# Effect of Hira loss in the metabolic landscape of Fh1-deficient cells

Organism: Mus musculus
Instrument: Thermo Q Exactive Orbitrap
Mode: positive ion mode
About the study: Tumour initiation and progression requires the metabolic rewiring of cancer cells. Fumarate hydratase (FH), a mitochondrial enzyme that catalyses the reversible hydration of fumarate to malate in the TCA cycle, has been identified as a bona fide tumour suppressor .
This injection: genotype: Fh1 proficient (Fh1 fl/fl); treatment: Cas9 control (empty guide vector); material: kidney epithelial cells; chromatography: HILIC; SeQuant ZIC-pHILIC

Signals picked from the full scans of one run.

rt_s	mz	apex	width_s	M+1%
95	318.154	4.8e5	3	-
95	116.070	4.7e5	5	-
95	167.101	4.7e5	8	-
95	229.118	4.3e5	14	-
95	523.231	3.7e5	5	-
95	312.144	3.5e5	6	-
95	186.112	3.3e5	18	-
95	299.160	3.3e5	7	-
95	216.123	2.9e5	8	-
97	194.117	2.1e6	25	-
97	190.107	2.1e6	20	-
97	184.090	1.4e6	6	-
97	189.123	1.1e6	8	-
97	578.273	9.6e5	14	-
97	260.160	8.5e5	5	-
97	157.097	8.1e5	28	-
97	410.184	7.5e5	5	-
97	385.196	7.2e5	12	-
97	212.079	6.2e5	7	-
97	532.719	5.8e5	13	-
97	219.133	5.7e5	8	-
97	280.121	5.4e5	7	-
97	615.261	5.0e5	10	-
98	311.179	1.0e6	16	-
98	213.123	7.9e5	28	-
98	330.155	7.7e5	10	-
98	81.505	4.8e5	6	-
98	524.215	4.3e5	8	-
98	439.210	3.8e5	8	-
98	365.320	3.4e5	10	-
98	180.065	3.2e5	7	-
98	261.159	3.1e5	12	-
99	271.074	7.0e5	12	-
99	367.335	6.8e5	14	-
99	421.200	3.7e5	10	-
99	539.226	3.3e5	16	-
99	244.154	3.3e5	8	-
99	288.289	3.2e5	14	-
100	290.268	1.0e6	16	-
100	447.690	5.0e5	9	-
100	168.123	3.0e5	9	-
100	410.147	2.7e5	7	-
100	755.575	2.4e5	7	-
101	242.099	1.6e6	8	-
101	215.139	8.9e5	14	-
101	282.278	8.2e5	20	-
101	129.066	4.8e5	23	-
101	324.091	2.8e5	7	-
101	386.377	2.7e5	16	-
102	210.079	1.6e6	10	-
102	382.200	1.5e6	17	-
102	202.107	1.1e6	8	-
102	732.586	7.6e5	14	-
102	205.037	5.0e5	10	-
102	453.187	4.3e5	9	-
102	100.076	3.6e5	16	-
102	317.170	2.8e5	9	-
102	268.096	2.6e5	15	-
103	144.982	2.6e6	25	-
103	355.063	2.2e6	10	22
103	90.091	2.1e6	23	-
103	146.027	2.0e6	6	-
103	160.097	1.5e6	20	-
103	187.107	1.4e6	28	-
103	188.175	1.3e6	24	-
103	146.081	1.2e6	12	-
103	148.042	1.1e6	9	-
103	146.980	1.1e6	23	-
103	151.096	1.1e6	10	-
103	231.133	1.0e6	23	-
103	251.000	1.0e6	65	-
103	86.060	9.3e5	24	-
103	272.106	8.7e5	17	-
103	141.113	8.0e5	23	-
103	113.071	7.5e5	23	-
103	120.065	6.9e5	28	-
103	221.169	6.9e5	7	-
103	157.170	6.8e5	34	-
103	130.123	6.4e5	34	-
103	168.069	6.3e5	21	-
103	176.037	6.1e5	8	-
103	298.274	5.5e5	14	-
103	128.070	5.4e5	22	-
103	178.122	5.3e5	7	-
103	184.097	5.2e5	13	-
103	138.066	4.7e5	6	-
103	161.092	4.5e5	8	-
103	172.110	4.5e5	12	-
103	176.092	4.3e5	15	-
103	168.113	4.1e5	8	-
103	429.197	3.5e5	7	-
103	196.063	3.2e5	3	-
103	111.092	3.2e5	8	-
103	160.043	2.9e5	7	-
103	140.070	2.8e5	9	-
103	275.258	2.6e5	12	-
105	298.096	1.6e6	32	-
105	203.102	6.3e5	15	-
105	158.081	5.6e5	20	-
105	346.031	4.4e5	60	-
